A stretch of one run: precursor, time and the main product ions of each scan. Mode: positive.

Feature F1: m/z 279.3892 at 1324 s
149.1044 : 351
171.0909 : 33
201.1045 : 174
205.0743 : 105
219.1417 : 1000

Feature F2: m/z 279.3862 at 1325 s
149.0885 : 655
149.1974 : 69
179.0543 : 107
201.1573 : 132
205.1733 : 393
219.1151 : 1000
242.1168 : 64

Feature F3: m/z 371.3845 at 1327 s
129.1488 : 1000
147.1707 : 547
241.2328 : 114
259.2628 : 459
302.8981 : 53
307.3356 : 57
321.0386 : 73
321.3111 : 48
355.1236 : 214

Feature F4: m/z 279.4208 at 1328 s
149.1295 : 591
201.1606 : 161
205.0349 : 41
215.1808 : 32
219.1348 : 1000
222.9919 : 42

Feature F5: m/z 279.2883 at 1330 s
149.1240 : 465
191.1194 : 47
201.1086 : 268
205.1183 : 139
214.9921 : 42
219.1207 : 1000
237.1485 : 33

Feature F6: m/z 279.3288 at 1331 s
149.0798 : 596
175.1484 : 31
201.1175 : 215
205.1460 : 183
219.1138 : 1000
219.9609 : 31
223.1701 : 54

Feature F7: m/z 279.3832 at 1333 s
149.0793 : 428
201.1240 : 265
205.0232 : 139
205.1928 : 38
219.1084 : 1000
223.1864 : 43

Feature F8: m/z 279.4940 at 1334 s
149.1884 : 394
201.1558 : 153
203.9608 : 43
205.0766 : 186
205.2086 : 73
219.1311 : 1000

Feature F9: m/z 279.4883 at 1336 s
149.1199 : 413
201.0625 : 268
204.7742 : 42
205.1382 : 272
219.1400 : 1000
223.2216 : 32

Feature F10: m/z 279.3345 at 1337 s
149.0826 : 468
201.1456 : 84
204.0005 : 52
205.2022 : 185
219.1062 : 1000

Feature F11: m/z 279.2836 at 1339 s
149.1388 : 634
201.1599 : 48
205.1510 : 102
219.1154 : 1000
222.2424 : 31
252.2418 : 41

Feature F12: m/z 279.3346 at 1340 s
149.1071 : 539
201.1528 : 134
205.1273 : 234
219.1160 : 1000
261.2655 : 58

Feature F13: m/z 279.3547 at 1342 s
149.1117 : 310
201.1738 : 115
205.1705 : 229
219.1371 : 1000
223.2102 : 56
256.9296 : 32

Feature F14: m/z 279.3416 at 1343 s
149.1071 : 228
201.0634 : 219
205.1092 : 113
219.1619 : 1000
220.1003 : 34
222.2236 : 78
261.0858 : 42

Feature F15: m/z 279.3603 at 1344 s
149.1175 : 503
150.0229 : 40
194.0544 : 35
201.1184 : 192
205.1474 : 420
219.1509 : 1000
220.2422 : 33
223.0856 : 32
233.1427 : 65
251.1796 : 39

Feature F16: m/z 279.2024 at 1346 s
149.1287 : 316
201.1596 : 176
205.0940 : 142
219.1519 : 1000
222.2058 : 85
261.2295 : 60

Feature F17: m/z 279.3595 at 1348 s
149.0844 : 291
201.1204 : 114
205.1206 : 186
219.1310 : 1000

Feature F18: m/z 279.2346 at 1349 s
149.1102 : 396
190.9920 : 43
201.1473 : 74
204.8297 : 47
205.0989 : 102
219.1193 : 1000
220.2417 : 32

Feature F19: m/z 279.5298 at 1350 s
149.1091 : 396
191.0974 : 36
201.0849 : 178
205.1122 : 207
219.1202 : 1000
220.0856 : 41
261.2200 : 41

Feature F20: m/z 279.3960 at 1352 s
149.1284 : 238
201.0565 : 130
205.1194 : 193
219.1229 : 1000
220.2416 : 51

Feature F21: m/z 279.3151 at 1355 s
149.1228 : 586
201.2076 : 41
205.1448 : 352
213.9611 : 36
219.1126 : 1000
221.0466 : 33
222.9917 : 37
255.9915 : 31
261.1759 : 82

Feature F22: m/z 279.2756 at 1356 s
149.1252 : 360
201.1578 : 133
205.1595 : 138
219.1446 : 1000
223.2216 : 35
261.1799 : 35

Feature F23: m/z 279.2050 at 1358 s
149.1187 : 392
201.1488 : 206
202.1481 : 37
205.1432 : 156
219.1221 : 1000
261.2250 : 55

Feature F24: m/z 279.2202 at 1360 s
149.1287 : 660
191.1575 : 47
201.1243 : 79
205.1119 : 214
219.1216 : 1000
223.1841 : 143
233.2106 : 64
261.0629 : 40

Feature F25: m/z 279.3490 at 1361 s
149.1138 : 488
201.0691 : 58
205.0916 : 125
219.1125 : 1000
261.2858 : 36

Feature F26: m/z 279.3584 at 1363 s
149.0958 : 541
166.9961 : 40
173.1747 : 82
201.0746 : 184
205.1382 : 187
219.1240 : 1000
233.1170 : 75
243.1482 : 60

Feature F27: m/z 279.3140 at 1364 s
149.1385 : 321
179.2106 : 31
201.0100 : 81
205.1772 : 118
219.1366 : 1000

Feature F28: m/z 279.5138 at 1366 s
149.1249 : 476
185.1170 : 35
191.1170 : 39
201.1045 : 309
204.8088 : 62
205.1424 : 314
219.1199 : 1000
261.1245 : 62

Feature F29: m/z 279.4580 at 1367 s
149.1131 : 419
201.1097 : 167
205.1326 : 296
219.1377 : 1000
261.2108 : 30

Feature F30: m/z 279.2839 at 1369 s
149.1562 : 381
167.1560 : 45
180.2114 : 105
201.1744 : 140
205.1140 : 210
215.1095 : 69
219.1290 : 1000
223.1993 : 39

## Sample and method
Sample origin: Chlosyne lacinia
Extract: methanol:water 7:3
Material: feces
Method: positive mode, ion trap
Data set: C.lacinia e T. diversifolia
Keywords: LC-MS, Chlosyne lacinia, Tithonia diversifolia
Repository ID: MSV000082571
